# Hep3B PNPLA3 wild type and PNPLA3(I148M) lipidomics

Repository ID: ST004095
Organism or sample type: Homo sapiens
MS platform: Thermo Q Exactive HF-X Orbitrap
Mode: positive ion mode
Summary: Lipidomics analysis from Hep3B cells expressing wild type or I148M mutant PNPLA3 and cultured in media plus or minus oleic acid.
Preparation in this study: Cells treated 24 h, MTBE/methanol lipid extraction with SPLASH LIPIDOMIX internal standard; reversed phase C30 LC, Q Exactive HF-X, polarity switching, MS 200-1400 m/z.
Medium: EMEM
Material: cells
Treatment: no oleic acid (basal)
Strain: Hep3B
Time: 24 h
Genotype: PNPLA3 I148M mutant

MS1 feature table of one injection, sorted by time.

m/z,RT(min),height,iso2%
523.4723,11.53,1.4e6,-
564.5341,11.53,1.2e6,-
285.2424,11.53,1.1e6,-
636.4966,11.53,9.5e5,-
1596.1183,11.54,1.6e6,-
1530.0643,11.54,1.2e6,-
736.6577,11.54,1.1e6,-
802.6065,11.56,1.8e6,-
817.5930,11.56,1.2e6,-
702.6523,11.56,1.0e6,-
748.4925,11.56,9.7e5,-
666.6581,11.56,9.6e5,-
771.5720,11.57,7.0e6,-
792.5786,11.57,2.5e6,-
709.5467,11.57,6.5e5,-
1554.0709,11.59,4.3e6,51
1484.0674,11.59,3.8e6,56
834.5274,11.59,2.6e6,-
1528.1294,11.59,2.0e6,-
1570.1007,11.59,1.7e6,71
1624.0787,11.59,1.3e6,63
600.4678,11.59,1.2e6,-
1523.0850,11.59,1.2e6,-
540.4470,11.59,1.0e6,-
274.2739,11.59,9.9e5,-
1579.0690,11.59,7.8e5,-
672.5239,11.59,7.3e5,-
615.4857,11.59,6.4e5,-
765.5236,11.60,2.4e6,-
703.6251,11.60,1.3e6,-
815.5511,11.62,3.3e6,-
846.5992,11.62,2.7e6,-
1650.0928,11.62,8.1e5,-
653.5493,11.63,2.1e6,-
759.4915,11.63,1.6e6,-
1580.0828,11.63,1.5e6,-
770.5080,11.63,1.3e6,-
702.5359,11.63,1.2e6,-
246.1012,11.63,1.1e6,-
1462.0820,11.63,1.0e6,-
687.6321,11.63,7.2e5,-
736.5643,11.63,6.7e5,-
728.5228,11.65,4.9e6,-
705.5251,11.65,1.3e6,-
1452.0990,11.65,7.6e5,-
1465.1012,11.65,7.5e5,-
774.5428,11.66,5.8e6,18
1478.1132,11.66,1.7e6,-
751.5334,11.66,9.4e5,-
1597.1242,11.68,1.2e6,-
860.5405,11.68,1.1e6,-
556.4416,11.68,9.0e5,-
804.5530,11.69,4.8e6,-
816.5740,11.69,4.2e6,-
714.9333,11.69,1.0e6,-
723.5630,11.71,4.7e6,-
1511.1781,11.71,4.2e6,45
791.5704,11.71,2.6e6,-
1473.1574,11.71,2.6e6,-
1485.1610,11.71,2.4e6,51
690.5420,11.71,2.0e6,-
892.5883,11.71,1.6e6,-
1466.1126,11.71,1.3e6,-
1591.1601,11.71,1.2e6,-
738.5064,11.71,9.9e5,-
799.5495,11.71,9.4e5,-
549.4872,11.71,8.7e5,-
1505.1334,11.72,2.1e6,-
615.5344,11.72,1.5e6,-
1506.2232,11.73,6.1e6,50
751.6004,11.73,2.1e6,-
1536.1797,11.73,1.3e6,-
313.2736,11.75,2.0e6,-
760.7125,11.75,1.8e6,-
753.9979,11.75,1.3e6,-
886.6310,11.75,1.2e6,-
759.6996,11.76,3.5e6,-
1533.1532,11.76,2.0e6,-
753.2314,11.76,1.1e6,-
863.5615,11.76,8.1e5,-
1504.1316,11.78,3.3e6,-
791.0462,11.78,3.1e6,-
778.2009,11.78,3.0e6,-
822.5401,11.78,1.6e6,-
779.1916,11.78,1.5e6,-
302.7925,11.78,9.2e5,-
1499.1758,11.79,6.5e6,47
831.5696,11.79,2.0e6,-
1561.1871,11.79,1.8e6,103
1494.1360,11.79,1.6e6,-
1565.1371,11.79,1.2e6,-
786.5473,11.79,1.1e6,-
797.6506,11.79,9.5e5,-
1559.1724,11.79,8.5e5,-
746.4901,11.81,3.3e6,-
1554.1437,11.81,2.1e6,-
880.5903,11.81,2.1e6,-
1540.2065,11.81,1.1e6,-
784.9915,11.81,9.2e5,-
1052.7090,11.82,3.5e6,-
826.5587,11.82,1.8e6,-
1580.1573,11.82,1.2e6,-
823.5450,11.82,8.3e5,-
1530.1471,11.84,6.8e6,59
1492.1306,11.84,3.5e6,-
1568.1632,11.84,3.5e6,47
1495.1428,11.84,2.3e6,-
777.5638,11.84,2.0e6,-
1592.1612,11.84,1.7e6,-
678.5074,11.84,7.9e5,-
740.6425,11.85,3.0e6,-
752.5703,11.85,2.9e6,-
792.0629,11.85,1.4e6,-
741.6332,11.85,1.3e6,-
1457.1266,11.85,1.2e6,-
743.6033,11.85,1.1e6,-
644.4941,11.85,1.0e6,-
1506.1335,11.85,9.6e5,-
815.3457,11.85,7.6e5,-
246.1013,11.85,7.3e5,-
341.3048,11.86,3.9e6,-
1488.0988,11.86,2.2e6,-
750.5814,11.86,2.0e6,-
819.6090,11.86,1.6e6,-
1521.1543,11.86,1.5e6,-
1500.0914,11.86,8.6e5,-
339.2891,11.88,4.8e6,-
746.6488,11.88,4.0e6,-
1556.1636,11.88,2.9e6,40
570.5471,11.88,1.8e6,-
710.5595,11.88,1.4e6,-
1595.1821,11.88,1.3e6,-
830.5670,11.89,3.0e6,-
818.6055,11.89,1.7e6,-
1524.0982,11.89,1.6e6,-
773.6303,11.89,1.1e6,-
1529.1248,11.89,7.3e5,-
601.5186,11.91,5.0e6,-
794.5946,11.91,3.6e6,-
367.3206,11.91,2.0e6,-
820.6067,11.91,2.0e6,-
819.5713,11.91,1.3e6,-
746.1914,11.91,1.0e6,-
1508.0690,11.92,2.8e6,67
1489.1035,11.92,2.4e6,-
1576.1302,11.92,2.3e6,-
342.3085,11.92,1.1e6,-
803.8944,11.92,7.4e5,-
1512.0980,11.94,4.9e6,73
1550.1158,11.94,4.4e6,72
1519.1478,11.94,3.7e6,-
214.3907,11.94,2.2e6,-
772.7820,11.94,1.5e6,-
760.3701,11.94,1.4e6,-
556.4418,11.94,1.0e6,-
778.9025,11.94,7.2e5,-
1532.0637,11.95,5.2e6,106
818.5678,11.95,2.9e6,-
563.5030,11.95,2.6e6,-
1538.1113,11.95,2.5e6,65
1470.0529,11.95,1.5e6,67
1656.1125,11.95,1.4e6,-
746.9414,11.95,6.9e5,-
889.5792,11.97,5.1e6,-
788.5172,11.97,3.8e6,-
930.6055,11.97,2.2e6,-
653.5502,11.97,2.2e6,-
1574.1166,11.97,1.1e6,-
685.2030,11.97,8.6e5,-
1559.0825,11.97,8.5e5,-
1578.1415,11.98,1.5e6,-
911.5625,11.98,1.3e6,-
913.5781,11.98,1.2e6,-
814.6125,11.98,9.4e5,-
1496.0682,11.98,8.3e5,-
674.5104,11.98,7.3e5,-
1536.0911,11.99,2.6e6,-
824.6077,11.99,1.9e6,-
1553.1322,11.99,1.9e6,-
1498.0827,11.99,1.4e6,-
1561.1005,11.99,1.1e6,-
651.5351,11.99,8.4e5,-
627.5337,12.01,4.1e6,-
1541.1296,12.01,1.0e6,-
692.5586,12.02,3.0e6,-
589.5191,12.02,3.0e6,-
790.5360,12.02,2.9e6,-
717.5610,12.02,1.4e6,-
762.5639,12.02,8.2e5,-
1565.1332,12.02,8.0e5,-
726.5026,12.02,7.8e5,-
1476.0987,12.02,7.8e5,-
731.5035,12.02,5.9e5,-
658.5397,12.02,5.3e5,-
752.5204,12.04,8.0e5,-
850.5603,12.05,9.5e5,-
700.5278,12.05,6.2e5,-
792.5898,12.07,4.9e6,-
716.5577,12.07,3.1e6,-
1500.0948,12.07,1.4e6,-
